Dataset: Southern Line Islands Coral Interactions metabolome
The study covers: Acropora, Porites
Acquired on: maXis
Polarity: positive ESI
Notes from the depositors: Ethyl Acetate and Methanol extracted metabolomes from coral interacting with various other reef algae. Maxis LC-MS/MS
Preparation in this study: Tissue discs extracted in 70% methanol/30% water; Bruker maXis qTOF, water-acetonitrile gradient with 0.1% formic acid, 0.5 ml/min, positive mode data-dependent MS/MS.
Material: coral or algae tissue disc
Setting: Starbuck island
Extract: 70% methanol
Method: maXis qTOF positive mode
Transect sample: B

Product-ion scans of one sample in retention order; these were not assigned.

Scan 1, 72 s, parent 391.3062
strong (>30%): 149.0349 150.0336 259.0172 263.9125 337.8980 354.9070 378.8742
medium (5-30%): 149.1329 270.9169 276.8427 286.9616 309.9305 348.9040 370.8968

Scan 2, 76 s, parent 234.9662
strong (>30%): 97.9613 115.9723 116.9389 136.9269 143.0300 150.9762 161.9314 167.0856 178.9998 194.9173 198.9138 216.9529 218.9646
medium (5-30%): 140.9405

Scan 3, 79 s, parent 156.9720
strong (>30%): 97.9637 105.0287 116.9856 124.9820 133.9868 134.9567 142.9946 152.9612
medium (5-30%): 88.9510 106.9672 114.9969 115.9680 134.9908 143.9885

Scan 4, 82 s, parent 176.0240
strong (>30%): 65.9666 113.0839 116.9389 120.9460 138.9615 139.9639 140.9653 142.9919 156.9709

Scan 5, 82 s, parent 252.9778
strong (>30%): 112.9760 115.0631 125.0005 174.9565 198.9420 216.9510 234.9648
medium (5-30%): 103.0310 108.1190 165.9811 169.9200 184.9753 196.9204 235.1185

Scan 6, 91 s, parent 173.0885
strong (>30%): 107.0002 111.0296 116.9318 116.9927 120.9643 133.9890 134.9510 136.9357 138.9607 138.9775 151.9437 153.9623 156.9745 157.9696

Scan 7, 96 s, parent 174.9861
strong (>30%): 106.9964 107.0146 110.9793 118.9861 120.9525 124.0876 124.9938 125.9972 128.9591 133.9867 138.9600 140.9617 150.0312 159.0367

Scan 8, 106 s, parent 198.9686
strong (>30%): 94.0724 114.0767 114.9308 116.9341 120.9560 132.9129 134.9525 138.9641 140.9633 156.9737 174.9829 176.9763 176.9944 186.9799

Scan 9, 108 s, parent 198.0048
strong (>30%): 116.9819 120.9641 131.9646 138.9595 138.9954 140.9617 146.9774 153.9598 156.9732 158.9729 174.9848 176.9869 189.9831 194.9562

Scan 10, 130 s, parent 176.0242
strong (>30%): 120.9591 138.9592
medium (5-30%): 73.0995 88.9585 90.9823 98.9804 120.9328 125.0094 136.9846 137.9859 139.8933 156.9738 158.9693 166.9442

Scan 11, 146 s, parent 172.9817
strong (>30%): 120.9701 130.0214 133.9867 134.9464 138.9579 139.0118 156.9728 170.9776
medium (5-30%): 97.9613 113.0734 114.9552 115.0161 124.0366 128.0296

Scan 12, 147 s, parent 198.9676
strong (>30%): 138.9576 156.9718 174.8302 174.9865
medium (5-30%): 120.9591 121.9404 122.9534 124.9516 134.9608 158.9626 158.9730 162.9055 166.9596 192.9890

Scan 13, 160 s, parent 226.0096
strong (>30%): 66.9239 107.9494 116.9324 120.9585 122.9724 127.9823 132.9565 136.9823 138.9697 140.9854 148.9556 161.9644 174.9855 178.9226

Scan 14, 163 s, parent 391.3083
strong (>30%): 149.0317 150.0312 158.1219 213.1398 217.9027 251.9357 263.9546 297.8665 305.8547 346.8548 347.8750 372.9160 384.8876 389.1950

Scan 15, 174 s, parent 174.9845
strong (>30%): 88.9576 102.9543 106.9652 106.9981 120.9624 122.9583 135.1134 138.9572 139.9616 140.9665 150.9860 154.9667 154.9939 156.9705

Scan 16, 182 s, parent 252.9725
strong (>30%): 95.0382 198.9375 213.9310 216.9552 234.9693
medium (5-30%): 114.9777 118.0781 141.0256 167.0857 175.0013 176.9949 198.9002 218.9470 235.9561

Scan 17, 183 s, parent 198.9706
strong (>30%): 110.0190 114.9692 116.9841 120.9578 131.9555 138.9628 139.9592 140.9628 156.9731 157.9743 168.9277 170.9360 174.9767 175.9843

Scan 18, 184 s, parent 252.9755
strong (>30%): 151.9732 198.9030 198.9461 216.9465 234.9711
medium (5-30%): 119.0665 119.0947 123.0919 130.0101 140.0793 140.9277 164.9826 191.9525 235.9739

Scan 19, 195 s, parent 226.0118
strong (>30%): 120.9592 126.9531 126.9742 128.9637 138.9753 140.9854 142.0628 144.9287 147.0185 148.9604 149.9727 156.9802 166.9725 184.9802

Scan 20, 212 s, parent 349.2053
strong (>30%): 205.1409 232.9110 238.8937 269.9220 349.2024
medium (5-30%): 100.9966 109.0690 164.9315 174.9223 209.0306 216.1581 256.9074 288.9173 294.9332

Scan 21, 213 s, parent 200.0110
strong (>30%): 106.9881 107.0034 120.9565 122.9526 138.9612 139.9624 140.9633 146.9775 156.9717 157.9693 158.9806 174.9842 176.9963 192.9948

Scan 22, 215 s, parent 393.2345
strong (>30%): 116.0795 126.1425 149.0332 206.9180 217.9968 223.0986 307.1685 336.4106 339.8951 358.3927 393.2381
medium (5-30%): 167.0728 280.9046 348.4024

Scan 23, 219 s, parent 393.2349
strong (>30%): 149.0336 393.2352
medium (5-30%): 142.9515 170.9386 205.1469 234.9172 237.9686 244.1616 279.1360 318.8842 333.3837 334.9301 347.8639 359.1920

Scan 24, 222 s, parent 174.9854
strong (>30%): 90.9086 138.9611 139.9616 140.9668 156.9717 173.1656 174.9864
medium (5-30%): 100.9606 108.9069 112.9697 116.9411 120.9646 135.9476 143.0038

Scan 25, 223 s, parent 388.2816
strong (>30%): 131.0949 149.0356 175.1146 188.0703 205.1436 205.1808 207.1901 215.0825 246.0968 310.8879 315.1878 328.2034 379.3782 385.8606

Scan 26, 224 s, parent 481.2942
strong (>30%): 203.0282 223.1225 233.0873 240.9285 296.9432 307.0918 311.9909 323.2353 350.1172 350.8625 354.9119 387.3987 434.4789 479.2574

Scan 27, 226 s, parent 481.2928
strong (>30%): 481.2966
medium (5-30%): 208.1395 219.1238 270.9170 279.0928 296.9809 329.3980 348.8558 352.3666 355.1669 374.7787 386.8544 391.0901 479.3125

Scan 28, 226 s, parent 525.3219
strong (>30%): 67.0754 349.9050 525.3232
medium (5-30%): 135.0649 140.9736 142.9348 249.0376 307.9504 332.0476 341.0851 383.2299 386.8739 386.9561 430.9388

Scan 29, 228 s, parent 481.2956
strong (>30%): 481.2943
medium (5-30%): 125.0718 153.0671 173.1368 209.0105 303.8947 327.9041 328.9574 366.3342 368.8681 382.0034 383.3741 419.2351 422.3627

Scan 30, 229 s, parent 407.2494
strong (>30%): 405.1981 407.2538
medium (5-30%): 135.0186 138.1379 165.0695 225.1204 232.1048 275.1201 297.1628 299.9071 303.8877 339.2370 341.2652 405.2301
